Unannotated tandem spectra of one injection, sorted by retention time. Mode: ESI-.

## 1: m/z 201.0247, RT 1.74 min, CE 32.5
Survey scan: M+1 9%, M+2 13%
59.0123 100
157.0346 8
201.0246 17

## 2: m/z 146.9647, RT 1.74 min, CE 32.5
61.9868 100

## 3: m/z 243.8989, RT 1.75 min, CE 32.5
61.9869 100
197.9056 35
243.8986 13

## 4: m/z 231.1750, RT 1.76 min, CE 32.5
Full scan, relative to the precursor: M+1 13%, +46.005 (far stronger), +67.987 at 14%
59.0126 4
92.1003 4
205.1089 4
220.2280 4
231.1750 100

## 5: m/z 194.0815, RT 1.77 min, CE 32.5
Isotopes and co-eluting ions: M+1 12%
55.7041 2
70.0554 2
109.9880 3
117.4100 3
194.0813 100

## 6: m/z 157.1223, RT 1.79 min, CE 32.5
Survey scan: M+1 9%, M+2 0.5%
55.0286 2
57.0329 3
59.0123 21
73.9892 2
92.0994 3
97.0642 2
98.9375 4
107.8729 2
113.0957 6
113.9249 16
114.9326 3
118.9130 2
157.1222 100

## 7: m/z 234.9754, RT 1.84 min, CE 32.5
59.0123 100
207.9511 6

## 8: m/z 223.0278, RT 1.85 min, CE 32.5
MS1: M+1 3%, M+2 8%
56.0521 4
61.9869 8
69.9243 4
131.0767 5
166.0624 5
223.0279 100

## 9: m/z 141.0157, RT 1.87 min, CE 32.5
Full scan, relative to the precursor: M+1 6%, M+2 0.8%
59.0123 100

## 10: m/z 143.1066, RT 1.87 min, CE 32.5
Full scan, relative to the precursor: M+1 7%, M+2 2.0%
59.0123 5
61.0165 2
64.9003 1
71.0487 4
72.9715 2
83.0488 3
85.0029 20
88.0735 2
98.9291 2
99.0800 5
99.9240 3
115.9192 7
125.0348 2
125.0598 3
139.9637 2
143.1066 100

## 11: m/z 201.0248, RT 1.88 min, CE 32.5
59.0123 100
157.0344 9
201.0247 19

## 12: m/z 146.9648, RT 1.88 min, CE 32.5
61.9869 100

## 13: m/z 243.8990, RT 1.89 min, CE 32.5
61.9869 100
115.9193 5
197.9057 32
243.8985 11

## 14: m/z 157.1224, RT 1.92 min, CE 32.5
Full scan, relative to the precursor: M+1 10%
55.0286 2
59.0124 23
98.9378 6
113.0956 4
113.9248 19
131.0554 2
139.0752 3
157.1222 100

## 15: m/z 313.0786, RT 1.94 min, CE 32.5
74.9893 14
91.0206 100
234.1934 4
283.1318 5
283.6898 4

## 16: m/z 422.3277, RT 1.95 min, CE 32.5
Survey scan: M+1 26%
59.0124 100

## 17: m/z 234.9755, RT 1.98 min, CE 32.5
59.0123 100
207.9514 8

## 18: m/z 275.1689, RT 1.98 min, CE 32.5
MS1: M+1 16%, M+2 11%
70.9277 3
79.9560 9
119.9872 7
275.1685 100

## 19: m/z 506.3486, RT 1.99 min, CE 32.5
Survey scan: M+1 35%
73.0278 54
92.0986 39
105.1159 18
220.1457 100
221.1539 60
231.1745 43
247.1684 26
265.0640 22
397.4415 21

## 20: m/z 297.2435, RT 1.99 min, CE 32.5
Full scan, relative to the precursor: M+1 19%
183.1384 25
297.2433 100

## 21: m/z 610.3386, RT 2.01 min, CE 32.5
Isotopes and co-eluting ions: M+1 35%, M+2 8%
59.0123 100
75.0388 9
92.1016 11
323.9538 9

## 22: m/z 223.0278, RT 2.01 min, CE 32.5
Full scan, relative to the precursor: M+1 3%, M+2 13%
55.9809 5
59.0124 10
61.9869 7
74.9893 8
96.9057 6
109.0101 6
148.0094 7
149.0515 6
223.0276 100

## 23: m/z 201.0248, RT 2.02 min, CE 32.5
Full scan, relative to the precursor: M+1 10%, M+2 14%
59.0124 100
99.9243 5
157.0345 7
201.0247 15

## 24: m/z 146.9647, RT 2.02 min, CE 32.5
61.9869 100

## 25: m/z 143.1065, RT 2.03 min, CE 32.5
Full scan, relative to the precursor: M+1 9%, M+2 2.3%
59.0122 5
71.0488 3
83.0487 3
85.0028 13
97.0641 3
99.0801 4
99.9242 2
115.9194 5
125.0593 2
126.9277 2
143.1065 100

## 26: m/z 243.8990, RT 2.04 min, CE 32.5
61.9869 100
197.9057 32
243.8989 13

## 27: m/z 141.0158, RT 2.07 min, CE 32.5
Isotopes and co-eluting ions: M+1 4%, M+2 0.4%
59.0124 100

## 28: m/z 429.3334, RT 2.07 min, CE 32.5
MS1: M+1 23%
56.9465 11
59.0124 92
102.0546 100
171.0603 11
257.2182 11
283.0912 10
360.1687 12

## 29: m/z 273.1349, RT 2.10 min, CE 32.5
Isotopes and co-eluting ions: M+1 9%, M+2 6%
92.1007 7
143.8466 3
203.0555 44
216.0418 3
257.1031 54
259.0945 3
273.1347 100

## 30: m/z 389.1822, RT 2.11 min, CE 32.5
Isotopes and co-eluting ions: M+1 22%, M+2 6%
55.8900 7
59.0124 28
85.0368 6
150.0623 8
215.7467 8
310.1832 8
311.1502 47
329.1615 100

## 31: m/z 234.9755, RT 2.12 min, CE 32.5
59.0123 100
207.9519 6

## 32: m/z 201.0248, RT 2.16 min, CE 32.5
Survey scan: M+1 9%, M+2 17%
59.0123 100
99.9244 4
157.0346 10
201.0246 17

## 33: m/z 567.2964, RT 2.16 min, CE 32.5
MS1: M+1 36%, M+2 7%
59.0123 100
92.1001 6
292.8173 4
307.3678 5

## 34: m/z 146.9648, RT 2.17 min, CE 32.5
61.9869 100

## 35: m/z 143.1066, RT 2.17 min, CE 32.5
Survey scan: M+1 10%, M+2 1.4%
57.9919 2
59.0123 6
61.0167 2
83.0487 3
85.0028 18
92.1022 6
97.0644 3
99.0799 4
115.9195 11
125.0595 3
143.1065 100

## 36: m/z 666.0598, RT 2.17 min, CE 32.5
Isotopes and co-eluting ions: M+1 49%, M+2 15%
167.6385 13
283.0889 16
666.0565 100

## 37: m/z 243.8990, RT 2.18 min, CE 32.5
61.9868 100
115.9196 4
197.9056 29
243.8988 14

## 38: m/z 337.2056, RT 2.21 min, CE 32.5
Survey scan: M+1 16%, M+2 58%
96.9586 32
122.9745 2
337.2056 100

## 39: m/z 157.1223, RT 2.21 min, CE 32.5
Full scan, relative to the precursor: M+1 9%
55.0284 2
57.0334 3
57.0778 2
59.0124 18
97.0643 3
98.9376 7
113.0957 6
113.9249 23
114.9327 4
134.0761 2
139.0751 3
157.1223 100

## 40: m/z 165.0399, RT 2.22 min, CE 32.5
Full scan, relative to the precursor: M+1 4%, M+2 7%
74.9894 6
149.0084 100
165.0399 17

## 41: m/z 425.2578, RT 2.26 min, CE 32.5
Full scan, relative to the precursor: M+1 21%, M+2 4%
96.9587 32
122.9744 3
167.1277 3
207.8723 3
240.7440 3
340.2021 5
425.2581 100

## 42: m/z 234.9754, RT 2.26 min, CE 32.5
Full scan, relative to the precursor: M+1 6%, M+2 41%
59.0124 100
207.9517 5

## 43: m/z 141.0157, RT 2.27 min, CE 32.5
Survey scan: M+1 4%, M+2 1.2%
59.0123 100

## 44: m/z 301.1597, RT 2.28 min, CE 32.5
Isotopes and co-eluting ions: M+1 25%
60.0175 7
92.0996 17
159.0586 9
227.1086 13
286.1355 44
287.7333 10
301.1591 100

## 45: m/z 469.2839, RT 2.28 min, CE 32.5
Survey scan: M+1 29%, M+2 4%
53.1554 14
53.2813 14
55.6933 13
74.7630 18
81.2813 16
108.7687 16
131.5710 20
228.8288 19
265.6996 19
296.7880 19
469.2831 100

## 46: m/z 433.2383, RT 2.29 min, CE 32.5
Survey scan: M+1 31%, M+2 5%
149.0959 46
211.0755 10
227.1072 100
283.1341 21

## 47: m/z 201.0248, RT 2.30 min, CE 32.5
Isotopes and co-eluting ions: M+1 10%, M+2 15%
59.0124 100
99.9246 6
157.0343 10
201.0248 16

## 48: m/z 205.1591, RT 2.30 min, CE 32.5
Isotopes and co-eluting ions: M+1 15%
189.1274 1
205.1590 100

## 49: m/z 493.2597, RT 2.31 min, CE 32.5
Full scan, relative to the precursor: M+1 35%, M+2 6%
59.0123 45
60.0109 27
82.0189 33
92.0989 100
105.1246 36
143.1872 41
149.0961 38
214.0244 43
227.1069 85
277.1689 37
329.9670 41
433.2386 43

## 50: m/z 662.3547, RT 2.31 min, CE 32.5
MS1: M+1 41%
61.9868 100
92.0997 6

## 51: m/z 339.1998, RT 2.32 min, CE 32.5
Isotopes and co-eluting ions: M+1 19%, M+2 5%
291.6811 12
339.1993 100

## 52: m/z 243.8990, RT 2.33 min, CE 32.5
61.9869 100
115.9195 5
197.9057 27
243.8992 15

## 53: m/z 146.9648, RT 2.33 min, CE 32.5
61.9868 100

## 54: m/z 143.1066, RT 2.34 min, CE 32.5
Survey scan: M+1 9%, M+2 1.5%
51.9029 2
51.9152 2
59.0122 6
61.0164 2
71.0486 2
73.0279 2
85.0028 18
97.0642 2
99.0800 5
99.9248 4
115.9198 10
122.9163 3
125.0595 4
143.1066 100

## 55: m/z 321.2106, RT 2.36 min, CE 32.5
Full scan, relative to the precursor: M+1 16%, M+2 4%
78.9575 9
92.0984 6
92.1032 11
96.9585 52
137.0258 5
321.2106 100

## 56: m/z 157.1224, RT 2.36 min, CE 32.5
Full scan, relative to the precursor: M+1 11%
56.9031 2
59.0124 17
98.1245 2
98.9375 11
113.0957 7
113.9248 27
121.9897 2
139.0751 2
157.1223 100

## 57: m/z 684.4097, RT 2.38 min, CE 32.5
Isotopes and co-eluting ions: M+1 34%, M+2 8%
52.9709 12
59.0123 19
68.0253 16
71.0094 16
102.0210 19
115.0386 100
255.2329 37
283.0575 19
299.9511 20
329.1087 18
350.3903 25
597.0474 17

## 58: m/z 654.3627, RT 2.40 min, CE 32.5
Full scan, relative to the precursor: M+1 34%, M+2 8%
78.9575 19
92.0986 11
92.1037 15
102.0080 7
108.0612 7
111.9438 7
115.0387 20
152.9944 56
283.2638 100
367.9345 8
419.2570 39
437.2647 20
535.3002 10
556.9225 8

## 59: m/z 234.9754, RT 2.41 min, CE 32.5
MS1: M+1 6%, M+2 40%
59.0123 100
148.9380 4
207.9517 5

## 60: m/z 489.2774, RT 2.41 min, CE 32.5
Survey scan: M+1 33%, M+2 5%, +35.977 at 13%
283.1103 100

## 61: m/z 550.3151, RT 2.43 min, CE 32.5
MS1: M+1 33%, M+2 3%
59.0122 17
79.0755 7
82.9792 8
115.0387 100
116.9924 8
149.0896 10
255.2325 40
408.7989 11

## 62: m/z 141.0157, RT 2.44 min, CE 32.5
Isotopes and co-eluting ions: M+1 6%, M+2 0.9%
59.0123 100

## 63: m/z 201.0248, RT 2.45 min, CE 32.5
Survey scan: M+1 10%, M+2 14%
59.0123 100
99.9242 6
157.0345 9
159.0136 4
201.0248 15

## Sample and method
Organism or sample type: Homo sapiens
Mass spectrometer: Thermo Q Exactive Orbitrap
Study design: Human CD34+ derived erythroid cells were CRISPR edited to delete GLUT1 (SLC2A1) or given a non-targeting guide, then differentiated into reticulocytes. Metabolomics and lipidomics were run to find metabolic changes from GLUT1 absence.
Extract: MeOH:MeCN:H2O (5:3:2)
Method: lipidomics, negative mode
Material: cultured CD34+-derived reticulocytes
Dataset: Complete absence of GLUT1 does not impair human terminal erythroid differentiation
